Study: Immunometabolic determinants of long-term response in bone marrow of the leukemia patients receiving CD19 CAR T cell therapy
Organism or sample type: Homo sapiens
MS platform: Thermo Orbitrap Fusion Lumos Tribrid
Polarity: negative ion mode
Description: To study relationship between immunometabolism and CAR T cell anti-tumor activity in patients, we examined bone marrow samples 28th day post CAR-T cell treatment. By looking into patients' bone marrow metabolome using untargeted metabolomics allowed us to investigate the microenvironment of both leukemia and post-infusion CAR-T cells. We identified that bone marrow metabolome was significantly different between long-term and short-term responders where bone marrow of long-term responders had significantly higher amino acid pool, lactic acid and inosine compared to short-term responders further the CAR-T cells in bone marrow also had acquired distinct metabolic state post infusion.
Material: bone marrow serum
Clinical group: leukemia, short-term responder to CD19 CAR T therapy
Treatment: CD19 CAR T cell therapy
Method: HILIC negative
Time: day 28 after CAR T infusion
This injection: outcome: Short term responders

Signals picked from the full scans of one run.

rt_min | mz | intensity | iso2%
7.11 | 158.9391 | 1.0e6 | 3
7.11 | 116.0099 | 3.5e5 | -
7.11 | 217.0482 | 3.3e5 | 34
7.12 | 337.1424 | 1.0e5 | -
7.13 | 75.0087 | 7.0e5 | -
7.14 | 113.0243 | 1.0e6 | -
7.15 | 74.0247 | 8.9e5 | -
7.15 | 198.0384 | 4.3e5 | -
7.15 | 173.9939 | 1.2e5 | -
7.15 | 255.0599 | 9.6e4 | -
7.15 | 201.0129 | 9.1e4 | -
7.16 | 488.1390 | 1.8e5 | -
7.17 | 133.0506 | 8.2e4 | -
7.17 | 406.0703 | 8.0e4 | -
7.17 | 341.9661 | 7.2e4 | -
7.18 | 116.0099 | 7.5e5 | -
7.18 | 115.0036 | 6.5e5 | -
7.18 | 217.0030 | 5.7e5 | -
7.18 | 226.0333 | 1.9e5 | -
7.18 | 254.9610 | 1.9e5 | -
7.18 | 139.0262 | 1.1e5 | -
7.18 | 129.0193 | 8.0e4 | -
7.18 | 201.9889 | 7.9e4 | -
7.18 | 276.9428 | 7.3e4 | -
7.18 | 299.0062 | 7.1e4 | -
7.19 | 144.0302 | 1.1e6 | -
7.19 | 82.0298 | 3.0e5 | -
7.19 | 72.0201 | 9.7e4 | -
7.19 | 99.0087 | 8.8e4 | -
7.20 | 215.0447 | 1.6e5 | -
7.20 | 324.0937 | 1.3e5 | -
7.21 | 228.0853 | 2.6e5 | -
7.21 | 285.9998 | 1.9e5 | -
7.21 | 114.0196 | 1.3e5 | -
7.21 | 115.0259 | 1.2e5 | -
7.21 | 257.9836 | 7.9e4 | -
7.21 | 145.0506 | 7.5e4 | -
7.22 | 326.1458 | 7.5e5 | -
7.22 | 147.0662 | 1.3e5 | -
7.22 | 294.1127 | 9.9e4 | -
7.22 | 281.0616 | 8.9e4 | -
7.22 | 432.9538 | 8.8e4 | -
7.22 | 383.0653 | 7.5e4 | -
7.22 | 182.0319 | 7.1e4 | -
7.23 | 269.0878 | 1.2e6 | 2
7.23 | 293.0491 | 1.0e6 | -
7.23 | 293.1759 | 4.9e5 | -
7.23 | 183.0159 | 3.7e5 | -
7.23 | 268.0674 | 2.2e5 | -
7.23 | 348.0156 | 1.8e5 | -
7.23 | 311.1687 | 1.7e5 | -
7.23 | 170.0071 | 1.6e5 | -
7.23 | 236.1054 | 1.6e5 | -
7.23 | 151.0261 | 1.3e5 | -
7.23 | 245.9837 | 1.3e5 | -
7.23 | 142.0509 | 1.3e5 | -
7.23 | 320.9971 | 1.2e5 | -
7.23 | 325.1844 | 1.2e5 | -
7.23 | 282.1110 | 1.1e5 | -
7.23 | 300.0572 | 1.1e5 | -
7.23 | 367.1054 | 1.0e5 | -
7.23 | 117.0193 | 8.8e4 | -
7.23 | 299.0985 | 8.8e4 | -
7.23 | 363.0649 | 7.9e4 | -
7.23 | 403.0004 | 7.8e4 | -
7.23 | 337.0544 | 7.4e4 | -
7.23 | 339.1999 | 6.9e4 | -
7.24 | 103.0036 | 4.4e5 | -
7.24 | 88.0040 | 3.1e5 | -
7.24 | 72.9931 | 2.5e5 | -
7.24 | 211.0586 | 2.4e5 | -
7.24 | 353.1025 | 2.4e5 | -
7.24 | 155.0018 | 2.2e5 | -
7.24 | 179.0631 | 2.2e5 | -
7.24 | 94.9806 | 1.9e5 | -
7.24 | 254.0162 | 1.5e5 | -
7.24 | 253.0565 | 8.8e4 | -
7.24 | 401.0759 | 8.6e4 | -
7.25 | 359.1197 | 6.6e5 | -
7.25 | 255.0722 | 2.7e5 | -
7.25 | 99.0087 | 1.3e5 | -
7.25 | 97.0286 | 1.1e5 | -
7.25 | 283.0671 | 8.0e4 | -
7.26 | 87.0088 | 1.1e6 | -
7.26 | 123.1157 | 8.9e5 | -
7.26 | 85.0295 | 8.8e5 | -
7.26 | 119.0170 | 6.6e5 | -
7.26 | 149.0455 | 6.0e5 | -
7.26 | 181.0717 | 5.6e5 | -
7.26 | 95.0138 | 4.6e5 | -
7.26 | 125.0243 | 3.7e5 | -
7.26 | 179.0384 | 3.4e5 | -
7.26 | 102.0277 | 2.2e5 | -
7.26 | 83.0138 | 1.9e5 | -
7.26 | 303.1792 | 1.6e5 | -
7.26 | 125.1189 | 1.2e5 | -
7.26 | 107.0350 | 1.2e5 | -
7.26 | 171.0663 | 1.2e5 | -
7.26 | 91.0286 | 1.1e5 | -
7.26 | 99.0451 | 9.7e4 | -
7.26 | 89.0286 | 8.3e4 | -
7.26 | 345.0159 | 8.0e4 | -
7.27 | 180.0666 | 5.6e5 | -
7.27 | 187.0977 | 1.3e5 | -
7.28 | 127.0008 | 8.5e5 | -
7.28 | 362.0812 | 3.4e5 | -
7.28 | 205.1187 | 2.7e5 | -
7.28 | 444.0844 | 2.3e5 | -
7.29 | 534.1377 | 1.0e6 | -
7.29 | 616.1411 | 4.7e5 | -
7.29 | 262.0696 | 3.2e5 | -
7.29 | 280.0776 | 2.8e5 | -
7.29 | 698.1438 | 2.2e5 | -
7.29 | 322.0837 | 1.6e5 | -
7.30 | 238.0558 | 5.5e5 | -
7.30 | 320.0590 | 2.6e5 | -
7.30 | 113.0469 | 1.3e5 | -
7.31 | 114.0560 | 6.3e5 | -
7.31 | 196.0592 | 5.5e5 | -
7.31 | 185.0432 | 2.0e5 | -
7.31 | 181.0604 | 1.8e5 | -
7.31 | 484.0646 | 1.3e5 | -
7.31 | 524.0701 | 1.3e5 | -
7.31 | 321.0803 | 1.3e6 | -
7.31 | 116.9725 | 5.7e5 | -
7.31 | 118.9696 | 2.0e5 | -
7.31 | 99.0063 | 1.8e5 | -
7.31 | 473.3310 | 1.4e5 | -
7.31 | 235.0200 | 1.1e5 | -
7.33 | 141.2470 | 4.1e5 | -
7.33 | 253.0306 | 3.3e5 | -
7.33 | 140.7887 | 2.9e5 | -
7.33 | 157.0120 | 2.5e5 | -
7.34 | 717.0445 | 4.7e5 | -
7.35 | 76.2571 | 4.4e5 | -
7.35 | 96.7583 | 3.7e5 | -
7.35 | 117.2596 | 2.0e5 | -
7.35 | 499.0412 | 1.6e5 | -
7.35 | 368.0200 | 9.8e5 | -
7.35 | 455.0139 | 8.3e5 | -
7.35 | 264.0350 | 8.1e5 | -
7.35 | 346.0383 | 7.8e5 | -
7.35 | 155.0326 | 4.6e5 | -
7.35 | 537.0169 | 4.4e5 | -
7.35 | 82.0033 | 4.1e5 | -
7.35 | 335.0337 | 3.7e5 | -
7.35 | 417.0373 | 2.9e5 | -
7.35 | 280.9787 | 2.6e5 | -
7.35 | 401.0414 | 2.6e5 | -
7.35 | 444.9862 | 1.3e5 | -
7.36 | 178.2970 | 5.9e5 | -
7.36 | 140.7865 | 4.9e5 | -
7.36 | 209.0043 | 4.2e5 | -
7.36 | 70.3378 | 4.2e5 | -
7.36 | 76.2557 | 4.1e5 | -
7.36 | 96.7564 | 3.6e5 | -
7.36 | 362.9821 | 2.5e5 | -
7.36 | 619.0217 | 2.1e5 | -
7.36 | 142.8336 | 2.1e5 | -
7.36 | 319.0384 | 2.1e5 | -
7.36 | 139.2346 | 2.0e5 | -
7.36 | 117.2573 | 1.9e5 | -
7.36 | 79.4494 | 1.6e5 | -
7.36 | 79.4508 | 1.3e5 | -
7.37 | 206.0104 | 7.5e5 | -
7.37 | 240.0806 | 3.2e5 | -
7.37 | 70.3390 | 2.3e5 | -
7.37 | 79.9574 | 1.9e5 | -
7.37 | 102.0277 | 1.7e5 | -
7.38 | 261.0591 | 7.4e5 | -
7.38 | 144.0241 | 2.5e5 | -
7.38 | 170.0073 | 1.7e5 | -
7.38 | 97.0288 | 1.1e5 | -
7.39 | 238.0932 | 1.1e6 | -
7.39 | 85.0295 | 8.0e5 | -
7.39 | 403.0833 | 4.1e5 | -
7.39 | 153.0170 | 4.0e5 | -
7.39 | 343.0620 | 1.9e5 | -
7.40 | 131.0350 | 8.3e5 | -
7.40 | 452.1352 | 1.4e5 | -
7.40 | 116.0353 | 1.2e5 | -
7.41 | 201.0380 | 3.2e5 | -
7.41 | 221.0666 | 1.6e5 | -
7.41 | 162.0491 | 1.5e5 | -
7.42 | 178.2948 | 1.6e5 | -
7.42 | 358.9950 | 1.2e5 | -
7.42 | 228.0488 | 1.0e5 | -
7.43 | 293.0491 | 3.3e5 | -
7.43 | 146.0458 | 2.2e5 | -
7.44 | 129.0557 | 1.7e5 | -
7.45 | 143.9913 | 1.5e5 | -
7.45 | 223.0823 | 8.3e4 | -
7.46 | 119.0170 | 1.2e6 | -
7.46 | 210.0384 | 9.7e5 | -
7.46 | 308.0987 | 2.5e5 | -
7.46 | 374.0447 | 1.8e5 | -
7.46 | 456.0479 | 1.8e5 | -
7.46 | 292.0415 | 1.6e5 | -
7.46 | 121.0295 | 1.6e5 | -
7.46 | 538.0509 | 8.9e4 | -
